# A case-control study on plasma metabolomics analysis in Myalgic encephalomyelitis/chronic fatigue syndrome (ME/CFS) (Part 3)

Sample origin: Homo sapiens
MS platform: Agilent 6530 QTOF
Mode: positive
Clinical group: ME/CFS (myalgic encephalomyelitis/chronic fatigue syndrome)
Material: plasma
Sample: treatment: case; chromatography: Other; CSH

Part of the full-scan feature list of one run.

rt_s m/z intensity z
56 338.091 2.7e3 -
57 350.299 7.9e3 -
57 280.162 5.5e3 -
57 231.136 2.6e3 -
57 255.229 3.4e3 -
57 246.243 3.3e3 -
57 299.258 2.4e3 -
58 166.101 7.5e3 -
58 146.979 3.3e3 -
58 189.110 2.3e3 -
59 542.323 5.9e3 -
59 237.169 3.0e3 -
59 230.244 2.6e3 -
59 167.019 2.5e3 -
60 301.144 5.0e3 -
60 123.084 2.7e3 -
60 383.321 2.3e3 -
61 246.240 3.1e3 -
61 301.289 3.0e3 -
61 453.227 2.6e3 -
61 140.075 2.5e3 -
61 144.113 2.4e3 -
61 518.325 5.2e3 1
61 226.208 4.4e3 -
61 346.238 3.2e3 -
62 166.099 7.1e3 -
62 242.121 6.0e3 -
62 301.143 5.6e3 -
62 344.230 3.9e3 -
62 316.228 5.9e3 -
62 224.126 3.4e3 -
62 228.107 3.0e3 -
63 367.257 2.8e3 -
63 228.204 2.7e3 -
63 130.100 3.0e3 -
64 217.105 2.3e3 -
64 350.297 6.7e3 -
64 211.123 2.8e3 -
65 338.092 3.2e3 -
65 218.122 2.8e3 -
65 367.265 2.6e3 -
66 509.478 4.8e3 1
66 212.192 4.7e3 -
66 162.118 3.4e3 -
66 354.277 3.9e3 -
66 331.278 3.3e3 -
66 153.135 2.6e3 -
66 547.923 2.6e3 -
67 135.083 5.0e3 -
67 167.013 2.8e3 -
67 239.148 3.5e3 -
67 222.111 2.6e3 -
67 214.196 2.4e3 -
68 372.309 3.4e3 -
68 246.241 2.6e3 -
69 364.269 8.3e3 -
69 347.241 6.4e3 -
69 369.226 2.4e3 -
69 391.281 3.2e3 -
69 140.074 3.0e3 -
69 547.929 2.9e3 -
70 568.339 9.1e3 1
70 272.146 2.8e3 -
71 255.232 4.2e3 -
71 276.195 3.4e3 -
71 350.302 5.5e3 -
72 253.234 4.0e3 -
72 136.072 2.6e3 -
72 130.100 2.5e3 -
72 371.248 8.5e3 -
72 302.144 2.5e3 -
72 214.194 2.3e3 -
73 205.189 2.7e3 -
73 453.231 2.5e3 -
73 328.287 2.9e3 -
73 168.119 2.8e3 -
74 502.308 4.2e3 -
74 152.051 3.7e3 -
74 628.343 7.3e3 1
74 538.458 5.2e3 1
75 609.228 9.1e3 -
75 542.323 5.5e3 -
75 561.950 5.1e3 1
75 308.207 2.4e3 -
75 200.072 6.1e3 -
75 466.291 5.4e3 -
75 522.879 4.7e3 -
76 398.320 7.0e3 -
76 478.292 3.2e3 -
76 228.204 2.7e3 -
76 219.204 2.6e3 -
76 283.261 3.9e3 -
76 572.334 3.0e3 -
76 120.090 2.7e3 -
77 664.466 4.7e3 -
77 620.440 3.5e3 -
77 140.077 2.6e3 -
77 214.194 2.4e3 -
77 127.081 2.3e3 -
78 576.408 4.3e3 -
78 323.193 3.6e3 -
78 708.488 2.3e3 -
78 239.148 3.8e3 -
78 162.114 2.7e3 -
78 748.039 2.3e3 -
79 570.358 3.9e3 -
79 331.280 3.8e3 -
79 488.363 3.3e3 -
79 139.117 2.9e3 -
80 281.167 3.9e3 -
80 924.018 3.4e3 -
81 508.344 3.2e3 -
81 258.275 4.0e3 -
81 130.105 2.6e3 -
82 253.238 4.2e3 -
82 272.258 4.1e3 -
82 332.322 3.3e3 -
82 212.193 5.7e3 -
82 151.096 4.2e3 -
82 585.227 4.1e3 -
82 222.115 2.9e3 -
82 440.216 2.3e3 -
83 125.088 6.1e3 -
83 138.125 5.0e3 -
83 286.268 3.9e3 -
83 162.119 3.3e3 -
83 426.201 2.4e3 -
83 275.276 6.5e3 -
83 152.048 3.6e3 -
83 228.207 2.9e3 -
83 532.900 2.5e3 1
84 350.299 7.0e3 -
84 239.150 3.3e3 -
84 157.112 2.7e3 -
84 383.323 2.5e3 -
85 237.169 2.5e3 -
85 424.341 7.0e3 -
86 255.234 3.5e3 -
86 222.112 2.6e3 -
87 456.230 3.7e3 -
87 246.242 3.0e3 -
87 380.278 3.0e3 -
87 391.285 2.9e3 -
87 301.287 2.3e3 -
87 167.016 2.3e3 -
87 367.266 2.3e3 -
87 152.053 3.0e3 -
87 240.223 2.6e3 -
88 547.925 4.7e3 1
88 120.095 2.4e3 -
89 586.231 3.7e3 -
89 559.949 2.4e3 -
89 219.203 2.3e3 -
90 555.389 7.3e3 -
90 546.914 5.3e3 -
90 1116.537 4.8e3 -
90 532.902 3.8e3 1
90 643.184 2.8e3 -
90 522.880 7.9e3 -
90 602.297 5.4e3 -
90 679.163 4.9e3 1
90 258.103 4.6e3 -
90 576.279 3.9e3 1
90 205.189 3.8e3 -
90 810.594 3.5e3 1
90 500.342 3.4e3 -
91 212.191 5.9e3 -
91 681.161 5.4e3 1
91 239.147 3.5e3 -
91 152.048 3.2e3 -
91 140.073 2.9e3 -
91 214.194 2.6e3 -
91 604.384 9.7e3 1
91 609.339 3.9e3 -
91 167.104 2.3e3 -
92 585.228 1.0e4 -
92 587.226 5.0e3 -
92 139.122 4.7e3 -
92 550.928 4.3e3 -
92 255.230 3.8e3 -
92 338.093 3.2e3 -
92 603.302 2.4e3 -
92 369.121 2.4e3 -
92 454.290 2.4e3 -
92 162.118 3.6e3 -
93 178.121 7.1e3 -
93 301.286 2.7e3 -
93 168.119 2.4e3 -
93 280.162 5.2e3 -
94 924.014 2.8e3 -
94 302.150 2.7e3 -
94 222.120 2.4e3 -
95 350.295 6.4e3 -
95 898.607 3.0e3 -
95 323.196 5.4e3 -
95 854.585 3.6e3 1
95 246.238 2.9e3 -
95 270.021 2.6e3 -
96 810.558 5.5e3 1
96 305.246 4.6e3 -
